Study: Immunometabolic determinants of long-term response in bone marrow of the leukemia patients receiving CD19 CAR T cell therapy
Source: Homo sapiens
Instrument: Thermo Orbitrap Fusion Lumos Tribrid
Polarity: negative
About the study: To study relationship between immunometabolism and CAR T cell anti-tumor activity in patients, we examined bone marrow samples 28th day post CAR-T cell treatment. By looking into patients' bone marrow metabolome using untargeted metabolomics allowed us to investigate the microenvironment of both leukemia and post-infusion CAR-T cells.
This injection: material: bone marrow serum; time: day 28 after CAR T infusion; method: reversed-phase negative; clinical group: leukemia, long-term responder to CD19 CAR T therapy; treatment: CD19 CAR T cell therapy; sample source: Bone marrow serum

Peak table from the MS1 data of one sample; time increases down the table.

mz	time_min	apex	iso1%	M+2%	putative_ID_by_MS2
416.7970	0.05	1.7e6	16	16
344.8666	0.06	1.9e6	12	-
307.8561	0.13	3.6e6	-	-
235.9261	0.31	1.0e7	5	-
207.9311	0.31	2.8e6	3	-
225.8974	0.31	1.5e6	-	-
352.8537	0.32	2.2e6	-	-
116.9285	0.44	1.1e7	0	-
145.9309	0.44	2.5e6	3	-
198.9364	0.76	6.7e6	-	-
275.9059	0.82	1.6e6	16	14
174.9561	0.86	3.1e6	4	2
272.9589	0.86	2.6e6	28	26
158.9786	0.87	7.6e6	12	15
226.9660	0.89	3.2e6	12	12
294.9535	0.89	2.3e6	14	12
362.9409	0.90	4.9e6	20	12
566.9034	0.90	2.5e6	20	16
634.8915	0.90	2.2e6	23	17
498.9160	0.90	2.1e6	22	17
430.9287	0.90	2.0e6	20	12
702.8787	0.90	2.0e6	25	15
1268.7724	0.97	1.7e6	31	-
724.8732	0.98	6.8e7	13	3
792.8606	0.98	5.4e7	13	3
860.8477	0.98	3.7e7	14	4
826.8545	0.98	1.9e7	18	-
894.8417	0.98	1.3e7	18	-
1064.8105	0.98	9.6e6	18	-
962.8290	0.98	8.4e6	19	-
793.3626	0.98	6.3e6	114	-
1030.8165	0.98	6.1e6	17	-
1132.7977	0.98	5.2e6	21	-
1098.8036	0.98	4.7e6	18	-
861.3497	0.98	4.7e6	110	-
895.3434	0.98	4.2e6	57	-
1072.7971	0.98	3.1e6	31	-
1200.7848	0.98	3.0e6	25	-
1106.7912	0.98	2.9e6	29	-
869.3365	0.98	2.9e6	69	-
835.3432	0.98	2.7e6	91	-
1065.3120	0.98	2.0e6	88	-
774.8410	0.98	1.9e6	-	-
910.8157	0.98	1.8e6	30	-
588.8981	0.99	1.0e8	11	4
520.9103	0.99	9.7e7	9	4
452.9231	0.99	9.0e7	8	3
656.8859	0.99	7.7e7	11	4
758.8670	0.99	2.4e7	11	-
928.8354	0.99	2.3e7	16	-
690.8796	0.99	1.8e7	12	-
604.8723	0.99	1.6e7	11	9
996.8229	0.99	1.4e7	16	4
536.8844	0.99	1.4e7	9	10
672.8600	0.99	1.3e7	12	10
740.8473	0.99	1.3e7	15	10
766.8542	0.99	1.1e7	17	-
808.8345	0.99	1.1e7	18	10
800.8476	0.99	1.0e7	19	-
834.8417	0.99	1.0e7	24	-
868.8348	0.99	8.8e6	23	-
732.8604	0.99	8.7e6	19	-
902.8287	0.99	8.3e6	23	-
876.8218	0.99	7.7e6	21	13
698.8671	0.99	7.5e6	21	-
759.3687	0.99	6.6e6	10	-
936.8227	0.99	6.1e6	23	-
827.3564	0.99	6.0e6	57	-
725.3751	0.99	5.9e6	-	-
944.8091	0.99	5.7e6	18	13
970.8163	0.99	5.1e6	26	-
1004.8099	0.99	4.6e6	27	-
691.3813	0.99	4.5e6	51	-
622.8922	0.99	4.4e6	-	-
664.8731	0.99	4.4e6	-	-
929.3373	0.99	3.8e6	99	-
1038.8039	0.99	3.7e6	-	-
1012.7970	0.99	3.4e6	28	9
801.3493	0.99	3.3e6	59	-
767.3556	0.99	3.1e6	61	-
963.3311	0.99	2.9e6	-	-
1166.7903	0.99	2.7e6	20	-
657.3878	0.99	2.6e6	-	-
997.3247	0.99	2.6e6	88	-
903.3303	0.99	2.5e6	75	-
733.3620	0.99	2.5e6	65	-
1080.7843	0.99	2.5e6	28	-
1031.3183	0.99	2.4e6	15	-
842.8283	0.99	2.3e6	29	-
699.3685	0.99	2.2e6	71	-
1140.7839	0.99	2.2e6	26	-
937.3243	0.99	2.0e6	68	-
630.8808	0.99	2.0e6	-	-
971.3181	0.99	1.8e6	76	-
178.2977	0.99	1.7e6	-	-
1099.3059	0.99	1.7e6	-	-
1234.7785	0.99	1.6e6	-	-
1174.7780	0.99	1.6e6	31	-
1047.4729	0.99	1.6e6	-	-
706.8537	0.99	1.5e6	25	-
1005.3116	0.99	1.5e6	83	-
316.9480	1.00	7.2e7	5	2
384.9352	1.00	6.8e7	7	3
112.9856	1.00	6.7e7	2	1
248.9604	1.00	6.2e7	4	1
180.9731	1.00	1.2e7	-	-
468.8969	1.00	9.6e6	-	-
400.9096	1.00	4.5e6	9	-
332.9220	1.00	2.3e6	-	-
578.8689	1.01	2.1e7	-	-
646.8569	1.01	1.6e7	-	-
714.8443	1.01	1.4e7	-	-
782.8314	1.01	1.2e7	-	-
787.8463	1.01	5.9e6	37	-
753.8521	1.01	5.6e6	-	-
719.8589	1.01	5.2e6	-	-
918.8056	1.01	4.1e6	-	-
855.8334	1.01	4.0e6	-	-
986.7935	1.01	2.9e6	-	-
756.8225	1.01	2.3e6	-	-
884.8118	1.01	2.2e6	-	-
824.8105	1.01	2.2e6	-	-
892.7974	1.01	1.8e6	-	-
688.8351	1.01	1.7e6	-	-
306.9192	1.02	2.4e7	-	-
510.8813	1.02	2.3e7	-	-
442.8943	1.02	2.3e7	-	-
374.9064	1.02	2.1e7	-	-
238.9317	1.02	2.0e7	-	-
102.9568	1.02	1.3e7	-	-
580.8664	1.02	7.0e6	-	-
278.8296	1.03	4.7e6	-	-
276.8325	1.03	3.6e6	-	-
610.7327	1.03	2.7e6	-	-
218.8740	1.03	2.5e6	-	-
220.8711	1.03	2.4e6	-	-
268.8010	1.04	2.6e7	-	-
270.7980	1.04	1.7e7	-	-
266.8040	1.04	1.6e7	-	-
502.6328	1.04	1.0e7	-	-
562.5883	1.04	8.5e6	-	-
500.6358	1.04	7.6e6	-	-
326.7599	1.04	7.6e6	-	-
504.6299	1.04	7.4e6	-	-
558.5943	1.04	6.8e6	-	-
272.7951	1.04	5.7e6	-	-
203.0205	1.04	5.1e6	-	-
324.7629	1.04	3.6e6	-	-
554.7671	1.04	3.1e6	-	-
612.7269	1.04	2.5e6	-	-
145.0620	1.05	1.9e7	-	-
210.8425	1.05	5.5e6	-	-
208.8454	1.05	4.1e6	-	-
152.8839	1.05	4.0e6	-	-
150.8868	1.05	3.9e6	-	-
260.9792	1.05	2.9e6	-	-
212.8397	1.05	2.9e6	-	-
124.0075	1.05	2.2e6	-	-
205.0175	1.05	1.7e6	-	-
146.0460	1.06	3.6e6	6	-
303.9214	1.07	4.5e6	7	60
339.8980	1.07	2.8e6	-	-
341.8950	1.07	2.6e6	6	31
193.0358	1.07	2.5e6	7	-
215.0330	1.08	2.0e8	7	34
217.0472	1.08	3.4e6	7	38
197.8082	1.11	9.8e7	-	-
195.8117	1.11	7.7e7	-	-
199.8049	1.11	4.9e7	2	22
193.8164	1.11	4.4e6	-	-
177.8452	1.11	2.8e6	-	-
198.8084	1.11	2.2e6	-	-
196.8119	1.11	1.6e6	-	-
179.8421	1.12	2.9e6	-	-
135.0302	1.12	2.9e6	5	-	C4H7O5-
205.8400	1.15	6.7e6	-	-
207.8370	1.15	6.5e6	2	35
172.8432	1.17	2.5e6	-	-
174.8401	1.17	2.3e6	-	-
199.0379	1.18	1.5e6	7	31
134.8950	1.18	1.5e7	-	-
136.8920	1.18	5.1e6	-	-
153.8690	1.18	3.0e6	-	-
155.8661	1.18	2.0e6	-	-
135.8951	1.18	1.7e6	8	32
170.8475	1.25	1.8e6	-	-
168.8504	1.25	1.6e6	15	-
125.8733	1.35	1.6e6	3	64
116.9286	1.36	6.7e6	-	-
134.8947	1.36	5.3e6	-	-
284.9634	1.36	3.4e6	6	95
157.8632	1.36	2.2e6	-	-
133.0143	1.36	2.0e6	4	-	C4H5O5-
136.8918	1.36	1.7e6	-	-
248.9868	1.36	1.6e6	-	-
119.0350	1.37	2.7e6	6	-	C4H7O4-
268.0313	1.37	1.7e6	10	39
278.0599	1.37	2.0e6	9	8
146.0459	1.37	1.9e6	6	-
197.8080	1.43	1.1e7	2	47
195.8111	1.44	9.4e6	-	-
243.0623	1.44	7.4e6	10	2	Pseudouridine, C9H12N2O6 [M-H]-
205.8398	1.45	4.5e6	2	92
215.8685	1.45	1.9e6	-	-
198.9364	1.45	2.5e6	2	8
235.9262	1.45	1.7e6	5	-
547.0419	1.48	2.6e6	-	-
224.9798	1.48	2.0e6	5	35
167.0210	1.49	2.3e8	5	1	C5H3N4O3-
335.0494	1.49	6.8e7	11	-	C10H7N8O6-
357.0314	1.49	2.0e7	10	-	C10H6N8NaO6-
266.9463	1.49	5.7e6	-	-
675.2232	1.49	4.1e6	27	-
168.0181	1.49	2.8e6	-	-
286.1748	1.49	2.5e6	-	-
183.0160	1.49	2.4e6	7	-	C5H3N4O4-
124.1219	1.49	1.9e6	-	-
454.2035	1.49	1.8e6	-	-
391.0012	1.50	4.9e6	-	-
279.0346	1.50	2.7e6	-	-
145.0143	1.50	2.6e6	5	-
399.9961	1.50	1.7e6	14	-
201.0381	1.51	6.9e6	13	1	C6H10NaO6-
231.9676	1.51	6.5e6	4	1
313.0047	1.51	4.5e6	11	6
243.9681	1.51	2.9e6	8	-
116.9286	1.52	5.3e6	-	-
213.8893	1.52	3.6e6	-	-
268.9782	1.52	3.5e6	8	7
334.9867	1.52	3.0e6	13	7
146.9831	1.52	2.1e6	4	33
157.0120	1.52	1.8e6	5	-
157.8631	1.52	1.7e6	-	-
255.8223	1.52	1.7e6	-	-
215.8863	1.53	2.2e6	-	-
197.8080	1.54	7.8e6	-	-
199.8050	1.54	3.7e6	3	22
195.8111	1.55	6.4e6	-	-
283.9330	1.58	1.9e6	4	31
572.2799	1.59	2.7e6	25	5
185.0569	1.59	2.1e6	8	-
195.0448	1.61	6.8e7	7	2
413.0793	1.61	3.7e6	15	5
114.0276	1.61	1.8e6	6	-
191.0200	1.61	1.7e7	7	1
151.0262	1.61	4.1e6	6	-
293.9620	1.61	2.8e6	-	-
444.0089	1.61	2.2e6	20	5
194.0389	1.61	2.1e6	-	-
409.0543	1.61	2.0e6	15	3
435.0140	1.61	1.6e6	19	5
243.0622	1.65	4.6e6	10	-
279.0388	1.65	3.4e6	9	31
429.0304	1.65	1.6e6	19	-
128.0353	1.66	2.4e7	5	1
180.0667	1.66	5.1e6	9	-
383.1224	1.66	2.2e6	19	-	Tyrosine, C9H11NO3 [2M+Na-2H]-
357.0551	1.66	2.2e6	12	-
248.0541	1.66	1.7e6	10	-	C10H11NNaO5-
112.9855	1.68	1.5e8	2	1
226.9785	1.68	4.8e6	-	-
248.9604	1.69	4.2e6	4	-
235.9262	1.71	1.9e6	5	-
273.8272	1.71	1.8e6	-	-
275.8241	1.71	1.6e6	3	33
198.9363	1.73	3.8e6	-	-
197.8080	1.77	4.9e6	2	48
195.8110	1.77	3.8e6	2	-
265.9668	1.78	1.5e6	6	-
265.0780	1.80	1.1e7	9	2
296.0077	1.80	5.3e6	-	-
305.0235	1.80	4.3e6	11	7
327.0055	1.80	2.0e6	13	7
285.8801	1.80	1.7e6	6	12
220.9696	1.80	1.6e6	8	6
121.0443	1.81	1.2e8	5	1
281.8860	1.81	5.7e6	5	93
245.9093	1.81	3.3e6	4	62
120.0385	1.81	2.2e6	-	-
228.9771	1.82	3.0e6	4	8
240.9939	1.82	1.8e6	4	4
205.8398	1.94	1.5e6	-	-
227.9050	2.02	1.6e6	3	61
284.0254	2.07	3.4e6	9	7
116.9285	2.21	3.6e6	-	-
116.9285	2.28	3.2e6	-	-
116.9286	2.32	3.4e6	-	-
116.9285	2.51	3.0e6	-	-
210.9727	2.61	2.2e6	3	7
115.0401	4.02	1.6e6	6	-
319.0133	4.17	3.1e6	12	6
318.0102	4.17	2.0e6	-	-
170.9416	4.97	1.7e6	-	-
198.9364	5.11	9.8e6	-	-
112.9857	5.43	3.1e6	-	-
112.9857	5.54	3.2e6	-	-
117.0557	5.72	6.5e6	5	1	C5H9O3-
942.3436	5.76	2.1e7	45	14
470.6687	5.76	2.0e7	47	-
203.0824	5.76	1.5e7	12	-
481.6595	5.76	3.9e6	40	-
357.0207	5.76	3.8e6	18	6
271.0698	5.76	3.5e6	14	-	C12H12N2NaO4-
429.1545	5.76	3.0e6	22	-	C22H22N4NaO4-
501.6324	5.76	2.7e6	56	-
964.3258	5.76	2.0e6	45	13
515.1052	5.76	1.9e6	30	-
408.0446	5.81	2.1e6	19	9
279.0985	5.84	1.8e6	15	-	Asp-Phe, C13H16N2O5 [M-H]-
181.0507	5.88	3.3e6	10	-
188.9864	5.90	7.0e6	6	4	C6H5O5S-
903.4698	6.05	2.4e6	51	14
822.2919	6.09	1.6e6	37	9
547.0749	6.20	3.4e6	22	13
444.0657	6.28	1.5e6	18	9
601.7774	6.31	2.8e7	61	-
612.7678	6.31	3.7e6	65	-
1204.5601	6.31	2.9e6	63	22
673.8040	6.32	7.3e6	71	-
1018.4965	6.33	6.2e6	54	17
172.9914	6.33	2.2e6	6	5
630.2882	6.33	2.2e6	66	-
766.8357	6.34	2.6e6	84	-
129.0557	6.38	1.3e7	7	1	C6H9O3-
178.0510	6.38	2.0e6	9	-	C9H8NO3-
731.3178	6.39	4.9e7	73	-
112.9856	6.39	6.2e6	-	-
742.3079	6.39	5.8e6	72	-
762.2813	6.39	2.3e6	70	-
757.7730	6.39	1.6e6	90	-
263.1037	6.43	5.9e6	14	-	Phenylacetylglutamine, C13H16N2O4 [M-H]-
426.0552	6.44	7.8e6	17	8
806.8191	6.50	1.0e7	81	-
771.3003	6.53	1.8e6	75	-
277.1556	6.54	3.4e6	15	-
757.8306	6.57	1.6e6	81	-
544.2033	6.60	3.5e6	57	-
1089.4136	6.60	1.8e6	56	17
129.0557	6.61	3.9e7	0	1	C6H9O3-
130.0589	6.61	2.6e6	3	-
197.0432	6.61	2.1e6	7	-
281.1006	6.61	1.7e6	12	-
282.9938	6.61	1.6e6	9	5
212.0022	6.65	5.1e6	8	5	C8H6NO4S-
311.1403	6.66	2.3e7	20	2	C18H19N2O3-
379.1274	6.66	2.0e6	20	-	C18H20N2O3 [M-H+HCOONa]-
595.7534	6.69	1.6e6	66	-
523.7262	6.70	1.6e6	60	-
578.2470	6.71	1.6e6	31	-	C26H36N5O10-
279.0985	6.72	1.8e6	14	-	C13H15N2O5-
653.2671	6.75	6.3e6	66	-
173.0820	6.85	1.7e6	9	-	C8H13O4-
426.0552	6.88	3.0e6	16	7
174.9561	6.97	2.0e6	-	-
317.1144	7.01	1.7e6	18	-
661.2541	7.04	2.6e7	71	-
255.0874	7.04	1.0e7	13	-	C12H15O6-
672.2447	7.04	3.2e6	67	-
211.0975	7.04	1.5e6	11	-
369.1554	7.06	1.6e7	19	3	C18H25O8-
204.0665	7.08	2.2e6	12	-
351.1108	7.09	1.0e7	37	-
235.9261	7.09	3.6e6	5	-
703.2290	7.09	2.0e6	32	-
171.0663	7.09	1.8e6	11	-	C8H11O4-
696.7725	7.10	9.4e7	73	-
707.7625	7.10	1.0e7	73	-
112.9856	7.10	4.6e6	-	-
1394.5490	7.10	3.2e6	73	27
723.2279	7.10	2.7e6	89	-
718.7540	7.10	1.8e6	68	-
317.1144	7.14	2.0e6	16	-
628.7285	7.21	3.8e6	61	-
617.7378	7.22	3.2e7	67	-
1236.4810	7.22	5.1e6	66	28
187.0976	7.29	5.7e6	9	-	C9H15O4-
308.5847	7.29	1.9e6	32	-
230.9968	7.30	3.6e7	9	5
631.1885	7.33	1.4e7	29	8	C27H35O17-
151.0401	7.33	6.6e6	9	-	C8H7O3-
187.0071	7.36	1.0e7	7	4	C7H7O4S-
382.0678	7.37	2.0e6	17	-
369.1553	7.39	2.2e7	20	3	C18H25O8-
703.2094	7.40	5.9e6	70	-
640.3345	7.40	1.9e6	38	9	C32H50NO12-
352.0573	7.44	3.4e6	15	4	4'-O-Demethyl pantoprazole sulfide, C15H13F2N3O3S [M-H]-
631.1884	7.46	1.8e7	30	8	C27H35O17-
369.1554	7.47	6.5e6	19	3	C18H25O8-
653.1705	7.47	1.8e6	32	8
426.0551	7.50	3.5e6	17	8
640.3342	7.55	3.1e7	37	8	C32H50NO12-
662.3162	7.55	2.5e6	34	8
464.3018	7.57	1.2e7	30	6	C26H42NO6-
649.7255	7.57	2.2e6	70	-
261.0150	7.67	7.5e6	9	-
514.2843	7.68	2.5e6	28	-
201.1132	7.69	2.3e6	11	8	C10H17O4-
610.3601	7.71	2.2e6	36	8	C32H52NO10-
441.1768	7.75	2.3e7	23	4	C21H29O10-
463.1589	7.75	2.1e6	23	-	C21H28NaO10-
